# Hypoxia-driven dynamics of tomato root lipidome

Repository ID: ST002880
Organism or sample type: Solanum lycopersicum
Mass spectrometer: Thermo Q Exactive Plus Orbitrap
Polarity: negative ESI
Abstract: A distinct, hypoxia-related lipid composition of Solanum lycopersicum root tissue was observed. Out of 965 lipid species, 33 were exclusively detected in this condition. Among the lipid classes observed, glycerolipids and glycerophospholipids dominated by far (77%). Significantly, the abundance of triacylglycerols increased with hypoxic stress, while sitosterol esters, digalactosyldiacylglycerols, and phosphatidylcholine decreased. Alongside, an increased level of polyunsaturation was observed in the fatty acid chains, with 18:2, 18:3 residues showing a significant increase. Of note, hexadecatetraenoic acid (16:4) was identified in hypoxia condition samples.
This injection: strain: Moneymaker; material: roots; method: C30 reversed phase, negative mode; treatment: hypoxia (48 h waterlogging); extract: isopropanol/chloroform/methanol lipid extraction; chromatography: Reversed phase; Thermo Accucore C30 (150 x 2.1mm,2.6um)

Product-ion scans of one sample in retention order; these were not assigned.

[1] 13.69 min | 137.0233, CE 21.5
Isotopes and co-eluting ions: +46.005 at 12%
M [10 to 30%]: 61.0505 108.0201 | VS [over 70%]: 93.0332 137.0235

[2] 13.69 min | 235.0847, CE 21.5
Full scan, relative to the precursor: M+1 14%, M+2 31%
M [10 to 30%]: 159.8830 221.1995 227.7369 | S [30 to 70%]: 90.9320 102.9319 103.9186 106.9269 128.9842 178.0374 202.9384 | VS [over 70%]: 145.0154 146.9586

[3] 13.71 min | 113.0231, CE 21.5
VS [over 70%]: 68.9942

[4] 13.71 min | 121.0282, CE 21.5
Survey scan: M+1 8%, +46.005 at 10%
W [up to 10%]: 94.0284 | M [10 to 30%]: 70.8951 | VS [over 70%]: 121.0282

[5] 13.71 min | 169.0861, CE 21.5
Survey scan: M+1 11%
W [up to 10%]: 50.0489 125.0590 126.0986 142.9101 | M [10 to 30%]: 71.0487 97.0644 | S [30 to 70%]: 169.0862 | VS [over 70%]: 125.0959

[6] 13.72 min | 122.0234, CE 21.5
W [up to 10%]: 95.0122 | M [10 to 30%]: 69.0636 | S [30 to 70%]: 94.0284 | VS [over 70%]: 69.0593 122.0235

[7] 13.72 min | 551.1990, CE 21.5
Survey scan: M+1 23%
W [up to 10%]: 71.0284 194.2224 293.8531 467.4510 | M [10 to 30%]: 68.9942 71.0242 | VS [over 70%]: 112.9842

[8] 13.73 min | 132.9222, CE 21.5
W [up to 10%]: 100.9322 116.9194 | M [10 to 30%]: 132.9222 | VS [over 70%]: 115.9193

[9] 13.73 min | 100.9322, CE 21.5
W [up to 10%]: 100.8975 | S [30 to 70%]: 99.9243 100.9246 | VS [over 70%]: 100.9322

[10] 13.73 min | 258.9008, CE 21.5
W [up to 10%]: 99.9243 | VS [over 70%]: 200.8582

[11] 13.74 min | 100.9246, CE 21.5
W [up to 10%]: 100.8958 100.9024 100.9650 101.0235 | S [30 to 70%]: 99.9243 100.9246 | VS [over 70%]: 100.9322

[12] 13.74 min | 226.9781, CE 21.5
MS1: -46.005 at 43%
W [up to 10%]: 68.9943 112.8820 183.1375 | VS [over 70%]: 112.9842

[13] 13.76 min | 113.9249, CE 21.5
W [up to 10%]: 59.0487 90.9902 | M [10 to 30%]: 97.9297 | VS [over 70%]: 68.9942 69.9976 113.9249

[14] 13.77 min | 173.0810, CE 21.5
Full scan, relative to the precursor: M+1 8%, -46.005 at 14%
W [up to 10%]: 59.0122 100.9324 111.0441 112.0836 127.1122 129.0542 129.0908 129.9352 | M [10 to 30%]: 99.9241 115.9193 116.9273 129.8778 | S [30 to 70%]: 111.0802 | VS [over 70%]: 173.0809

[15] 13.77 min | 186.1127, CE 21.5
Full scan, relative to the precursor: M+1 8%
W [up to 10%]: 97.0646 97.9137 127.8880 139.8882 141.9037 142.1238 169.0868 | M [10 to 30%]: 142.8968 158.8917 | S [30 to 70%]: 125.0958 | VS [over 70%]: 186.1126

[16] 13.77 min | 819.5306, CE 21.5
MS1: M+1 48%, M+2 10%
W [up to 10%]: 71.0925 71.0966 91.0618 185.8808 219.1481 341.3603 | VS [over 70%]: 819.5296

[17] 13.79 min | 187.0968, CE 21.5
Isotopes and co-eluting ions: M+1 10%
W [up to 10%]: 59.0122 99.9241 115.0384 116.9274 142.8970 143.0701 143.1062 143.8975 158.8918 169.0493 169.0865 | M [10 to 30%]: 159.8929 | S [30 to 70%]: 125.0959 | VS [over 70%]: 187.0968

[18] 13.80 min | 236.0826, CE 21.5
W [up to 10%]: 95.1113 123.8593 145.9297 | M [10 to 30%]: 91.9297 133.9768 185.1397 190.9274 | S [30 to 70%]: 103.9188 174.0084 236.0826 | VS [over 70%]: 176.0243 178.0398

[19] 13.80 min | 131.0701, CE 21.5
W [up to 10%]: 51.0514 56.9332 60.9312 69.0332 | M [10 to 30%]: 85.0645 99.9245 113.0232 122.0869 | S [30 to 70%]: 87.0437 131.0702 | VS [over 70%]: 113.9247

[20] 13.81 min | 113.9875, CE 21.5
W [up to 10%]: 59.0486 95.8990 | M [10 to 30%]: 97.9299 113.9876 | VS [over 70%]: 68.9942 69.9976

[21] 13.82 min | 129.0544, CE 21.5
M [10 to 30%]: 54.0823 65.9048 81.9315 99.9245 104.1161 | S [30 to 70%]: 84.9837 101.0232 129.0545 | VS [over 70%]: 85.0281

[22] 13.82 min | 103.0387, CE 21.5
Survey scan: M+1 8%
W [up to 10%]: 99.9245 | M [10 to 30%]: 59.0487 100.9243 | S [30 to 70%]: 103.0385 | VS [over 70%]: 57.0331

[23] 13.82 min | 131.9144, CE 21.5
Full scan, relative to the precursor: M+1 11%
W [up to 10%]: 99.9242 100.9321 | M [10 to 30%]: 70.8987 | VS [over 70%]: 115.9194

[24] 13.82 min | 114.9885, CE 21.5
W [up to 10%]: 59.0124 71.0486 85.0023 | M [10 to 30%]: 97.9297 | S [30 to 70%]: 68.9942 | VS [over 70%]: 99.9243

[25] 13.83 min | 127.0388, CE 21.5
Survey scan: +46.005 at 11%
M [10 to 30%]: 54.0518 | S [30 to 70%]: 54.0629 71.0899 101.8691 127.0387 | VS [over 70%]: 71.0941 83.0488

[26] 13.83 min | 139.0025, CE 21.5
M [10 to 30%]: 75.9536 | S [30 to 70%]: 111.0074 | VS [over 70%]: 70.9424 139.0033

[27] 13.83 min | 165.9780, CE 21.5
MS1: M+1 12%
W [up to 10%]: 78.0963 84.0507 | VS [over 70%]: 165.9780

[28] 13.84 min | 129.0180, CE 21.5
M [10 to 30%]: 73.9733 111.0433 | S [30 to 70%]: 84.9835 99.9244 129.0181 | VS [over 70%]: 85.0279

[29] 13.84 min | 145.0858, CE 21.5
W [up to 10%]: 99.0799 99.9243 101.9323 116.9266 140.1319 | M [10 to 30%]: 83.0486 101.0594 116.9194 145.0863 | S [30 to 70%]: 100.9321 | VS [over 70%]: 115.9193

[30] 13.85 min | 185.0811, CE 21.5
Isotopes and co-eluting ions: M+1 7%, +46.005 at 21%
W [up to 10%]: 160.1350 | M [10 to 30%]: 123.0805 140.8987 141.1011 | S [30 to 70%]: 125.0960 156.8935 185.0809 | VS [over 70%]: 141.0910

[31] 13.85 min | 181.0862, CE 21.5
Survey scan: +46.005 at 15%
M [10 to 30%]: 86.9849 94.0289 112.9843 124.9168 137.0597 | S [30 to 70%]: 139.0752 | VS [over 70%]: 136.9825 181.0858

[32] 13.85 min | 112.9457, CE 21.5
VS [over 70%]: 68.9942

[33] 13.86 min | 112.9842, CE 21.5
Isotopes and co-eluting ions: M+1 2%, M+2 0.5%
W [up to 10%]: 112.9842 | VS [over 70%]: 68.9942

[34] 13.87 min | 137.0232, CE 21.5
M [10 to 30%]: 94.0282 | VS [over 70%]: 93.0329 137.0235

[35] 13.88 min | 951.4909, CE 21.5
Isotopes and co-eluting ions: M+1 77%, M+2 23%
W [up to 10%]: 90.9321 102.9320 103.9299 148.9376 311.1624 458.7296 498.0406 747.3682 | M [10 to 30%]: 91.9300 147.9201 192.9279 | S [30 to 70%]: 146.9223 | VS [over 70%]: 149.9357 193.9260

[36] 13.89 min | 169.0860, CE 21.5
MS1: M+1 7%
W [up to 10%]: 65.0034 83.0485 97.0639 123.0803 125.0591 | M [10 to 30%]: 71.0485 | S [30 to 70%]: 169.0860 | VS [over 70%]: 125.0958

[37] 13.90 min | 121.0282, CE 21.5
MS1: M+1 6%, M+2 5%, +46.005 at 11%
W [up to 10%]: 94.0284 110.4859 | M [10 to 30%]: 70.9359 | VS [over 70%]: 121.0281

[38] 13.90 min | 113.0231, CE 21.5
VS [over 70%]: 68.9942

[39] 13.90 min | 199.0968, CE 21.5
M [10 to 30%]: 69.9126 111.0799 111.0890 156.9250 | S [30 to 70%]: 96.9247 110.9415 156.8939 | VS [over 70%]: 155.1069 199.0969

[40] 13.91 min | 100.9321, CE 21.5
W [up to 10%]: 57.0328 | VS [over 70%]: 100.9322

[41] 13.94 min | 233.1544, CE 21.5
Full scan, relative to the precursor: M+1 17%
W [up to 10%]: 57.9985 71.0945 83.0486 101.1354 135.8268 159.0655 165.1937 | VS [over 70%]: 233.1541

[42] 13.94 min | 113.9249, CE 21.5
W [up to 10%]: 97.9296 | VS [over 70%]: 68.9942 69.9976 113.9248

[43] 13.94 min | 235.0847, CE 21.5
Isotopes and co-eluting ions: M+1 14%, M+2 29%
M [10 to 30%]: 160.8995 165.1396 191.1074 | S [30 to 70%]: 90.9322 146.9589 | VS [over 70%]: 145.0157

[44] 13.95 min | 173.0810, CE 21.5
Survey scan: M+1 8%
W [up to 10%]: 59.0123 112.0828 115.9192 116.9268 127.1112 129.0908 155.0698 | S [30 to 70%]: 111.0802 | VS [over 70%]: 173.0809

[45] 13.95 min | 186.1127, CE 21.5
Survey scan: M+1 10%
W [up to 10%]: 109.8748 142.0945 142.8967 158.8920 | M [10 to 30%]: 69.9370 | S [30 to 70%]: 125.0959 | VS [over 70%]: 186.1127

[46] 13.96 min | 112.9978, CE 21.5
VS [over 70%]: 68.9942

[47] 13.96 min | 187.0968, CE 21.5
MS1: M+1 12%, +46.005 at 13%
W [up to 10%]: 59.0125 126.0995 142.8970 143.0705 143.8976 158.8920 159.8929 169.0862 180.9247 | S [30 to 70%]: 125.0958 | VS [over 70%]: 187.0969

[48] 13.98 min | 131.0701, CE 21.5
M [10 to 30%]: 52.9591 58.0424 69.0329 73.8828 91.9918 | S [30 to 70%]: 85.0644 113.9249 131.0703 | VS [over 70%]: 87.0437

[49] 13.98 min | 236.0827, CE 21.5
M [10 to 30%]: 66.9862 91.9304 103.9191 167.8924 174.0096 236.0835 | S [30 to 70%]: 176.0245 | VS [over 70%]: 178.0403

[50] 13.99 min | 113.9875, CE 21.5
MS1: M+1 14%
W [up to 10%]: 53.9255 67.0925 70.0285 88.0337 97.9297 | M [10 to 30%]: 113.9876 | VS [over 70%]: 68.9942 69.9977

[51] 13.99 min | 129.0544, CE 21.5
M [10 to 30%]: 65.0816 | S [30 to 70%]: 101.0230 | VS [over 70%]: 85.0280

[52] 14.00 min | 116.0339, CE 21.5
W [up to 10%]: 98.0231 116.0338 | M [10 to 30%]: 73.0279 | VS [over 70%]: 99.9243

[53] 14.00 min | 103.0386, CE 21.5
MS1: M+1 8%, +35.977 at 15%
M [10 to 30%]: 59.0122 59.0487 | S [30 to 70%]: 71.0925 103.0385 | VS [over 70%]: 57.0331

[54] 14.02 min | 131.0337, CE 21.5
M [10 to 30%]: 59.0124 69.0328 | S [30 to 70%]: 85.0644 113.9248 131.0333 | VS [over 70%]: 87.0437

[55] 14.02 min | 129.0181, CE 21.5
M [10 to 30%]: 76.9944 84.0550 | S [30 to 70%]: 101.0229 | VS [over 70%]: 85.0280 129.0177

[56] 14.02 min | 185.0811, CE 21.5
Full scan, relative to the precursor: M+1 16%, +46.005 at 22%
W [up to 10%]: 97.0641 101.8943 182.0164 | M [10 to 30%]: 123.0795 125.0960 140.8986 | S [30 to 70%]: 156.8943 185.0811 | VS [over 70%]: 141.0908

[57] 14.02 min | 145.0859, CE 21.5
W [up to 10%]: 99.9243 101.9323 104.9461 116.9269 | M [10 to 30%]: 83.0488 99.0802 101.0594 116.9195 145.0858 | S [30 to 70%]: 100.9323 | VS [over 70%]: 115.9194

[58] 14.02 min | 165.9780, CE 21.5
W [up to 10%]: 83.8660 122.0232 | VS [over 70%]: 165.9782

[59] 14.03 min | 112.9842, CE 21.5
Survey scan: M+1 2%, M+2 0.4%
W [up to 10%]: 112.9842 | VS [over 70%]: 68.9942

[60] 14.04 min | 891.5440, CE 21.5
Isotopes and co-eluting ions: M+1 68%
M [10 to 30%]: 68.9942 | VS [over 70%]: 112.9842

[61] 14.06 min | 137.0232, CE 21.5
M [10 to 30%]: 51.9064 117.0424 | VS [over 70%]: 93.0330 137.0236

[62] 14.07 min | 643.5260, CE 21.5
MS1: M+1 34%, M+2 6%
M [10 to 30%]: 68.9942 | VS [over 70%]: 112.9842

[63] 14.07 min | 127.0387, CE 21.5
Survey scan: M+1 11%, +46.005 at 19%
M [10 to 30%]: 57.5851 69.2627 71.9256 87.5324 90.1968 97.2642 110.2446 | S [30 to 70%]: 127.0388 | VS [over 70%]: 83.0487

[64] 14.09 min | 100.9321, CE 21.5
W [up to 10%]: 100.9026 100.9656 101.0233 | M [10 to 30%]: 100.9246 | S [30 to 70%]: 99.9243 | VS [over 70%]: 100.9322

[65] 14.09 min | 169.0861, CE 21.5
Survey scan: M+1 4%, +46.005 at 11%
W [up to 10%]: 71.0488 86.0244 97.0645 125.0593 126.0990 127.1293 139.1793 | S [30 to 70%]: 169.0858 | VS [over 70%]: 125.0959

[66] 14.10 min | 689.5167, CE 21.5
W [up to 10%]: 452.2791 453.2820 | M [10 to 30%]: 100.9322 255.2329 256.2359 | S [30 to 70%]: 115.9193 253.2171 254.2205 | VS [over 70%]: 158.9744

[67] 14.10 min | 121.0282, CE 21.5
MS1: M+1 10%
W [up to 10%]: 64.5327 70.5296 76.7579 94.0283 105.2081 | M [10 to 30%]: 70.5337 | VS [over 70%]: 121.0282

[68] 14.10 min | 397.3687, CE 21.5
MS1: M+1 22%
W [up to 10%]: 69.9029 76.8774 160.9966 | VS [over 70%]: 397.3688

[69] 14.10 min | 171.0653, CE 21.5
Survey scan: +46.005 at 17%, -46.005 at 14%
M [10 to 30%]: 109.0643 127.1111 | S [30 to 70%]: 70.9403 171.0655 | VS [over 70%]: 127.0753

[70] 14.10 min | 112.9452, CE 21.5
VS [over 70%]: 68.9942

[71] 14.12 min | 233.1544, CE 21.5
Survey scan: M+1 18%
W [up to 10%]: 69.0334 74.0982 83.0484 159.0652 188.9417 | M [10 to 30%]: 69.0291 | VS [over 70%]: 233.1540

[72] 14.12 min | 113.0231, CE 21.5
VS [over 70%]: 68.9942

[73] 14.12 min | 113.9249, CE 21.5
W [up to 10%]: 59.0487 97.9298 | VS [over 70%]: 68.9942 69.9976 113.9249

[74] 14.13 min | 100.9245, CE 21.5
W [up to 10%]: 100.9031 | S [30 to 70%]: 99.9243 100.9245 | VS [over 70%]: 100.9322

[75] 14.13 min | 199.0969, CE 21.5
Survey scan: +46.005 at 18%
M [10 to 30%]: 79.0894 96.9249 104.0367 108.9256 110.9415 137.0953 137.8639 155.0706 156.8936 | S [30 to 70%]: 71.0061 155.1066 | VS [over 70%]: 199.0965

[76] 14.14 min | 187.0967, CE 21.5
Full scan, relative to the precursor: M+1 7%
W [up to 10%]: 59.0124 68.9644 97.0642 126.0991 142.8969 143.0709 143.1066 143.8979 158.8921 159.8928 169.0861 171.1624 | S [30 to 70%]: 125.0958 | VS [over 70%]: 187.0968

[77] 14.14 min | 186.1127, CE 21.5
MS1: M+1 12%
W [up to 10%]: 69.0449 97.0645 142.0946 142.8966 158.8919 | S [30 to 70%]: 69.0407 125.0958 | VS [over 70%]: 186.1126

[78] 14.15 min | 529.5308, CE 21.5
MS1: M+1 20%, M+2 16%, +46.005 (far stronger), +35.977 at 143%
W [up to 10%]: 223.2063 240.2332 241.2167 244.2661 266.2768 270.2817 282.2437 288.2929 305.3194 481.5104 497.5065 499.5229 | M [10 to 30%]: 266.2487 | VS [over 70%]: 529.5328

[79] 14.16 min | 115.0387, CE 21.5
W [up to 10%]: 58.9304 90.1227 100.8573 115.0384 | M [10 to 30%]: 70.9353 70.9396 97.9298 | S [30 to 70%]: 68.9943 | VS [over 70%]: 99.9243

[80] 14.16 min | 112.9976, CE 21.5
VS [over 70%]: 68.9942

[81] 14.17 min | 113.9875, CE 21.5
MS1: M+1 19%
W [up to 10%]: 59.0486 70.0283 97.9297 | M [10 to 30%]: 113.9875 | VS [over 70%]: 68.9942 69.9976

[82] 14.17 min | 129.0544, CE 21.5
W [up to 10%]: 57.0531 101.0227 129.0543 | M [10 to 30%]: 68.9925 85.0280 | VS [over 70%]: 68.9882

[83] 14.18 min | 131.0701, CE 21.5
M [10 to 30%]: 85.0643 99.9243 113.0227 | S [30 to 70%]: 113.9244 | VS [over 70%]: 87.0437 131.0700

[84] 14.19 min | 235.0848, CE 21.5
M [10 to 30%]: 94.9219 103.9190 106.9269 128.9844 173.0108 176.0237 | S [30 to 70%]: 90.9319 146.9587 | VS [over 70%]: 145.0156

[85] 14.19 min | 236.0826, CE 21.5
W [up to 10%]: 60.0007 | M [10 to 30%]: 91.9297 103.9187 114.0948 135.9924 141.9496 174.0084 236.0829 | VS [over 70%]: 176.0244 178.0397

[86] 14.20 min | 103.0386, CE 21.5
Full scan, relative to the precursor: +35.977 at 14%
W [up to 10%]: 54.0349 | M [10 to 30%]: 59.0489 | S [30 to 70%]: 103.0387 | VS [over 70%]: 57.0331

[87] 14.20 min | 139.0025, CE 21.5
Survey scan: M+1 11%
M [10 to 30%]: 95.0123 115.1343 | S [30 to 70%]: 111.0076 | VS [over 70%]: 70.8797 139.0028

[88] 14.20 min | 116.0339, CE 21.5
W [up to 10%]: 73.0280 98.0230 100.9247 116.0337 | VS [over 70%]: 99.9243

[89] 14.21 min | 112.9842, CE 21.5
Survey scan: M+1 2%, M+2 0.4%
W [up to 10%]: 112.9842 | VS [over 70%]: 68.9942

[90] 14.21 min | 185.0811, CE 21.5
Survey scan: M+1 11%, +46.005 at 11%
W [up to 10%]: 69.9972 97.0645 112.0521 | M [10 to 30%]: 123.0804 140.8986 | S [30 to 70%]: 125.0958 156.8936 | VS [over 70%]: 141.0908 185.0811

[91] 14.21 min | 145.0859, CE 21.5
W [up to 10%]: 99.0799 99.9243 101.9321 116.9273 | M [10 to 30%]: 83.0488 101.0593 116.9192 145.0857 | S [30 to 70%]: 100.9322 | VS [over 70%]: 115.9194
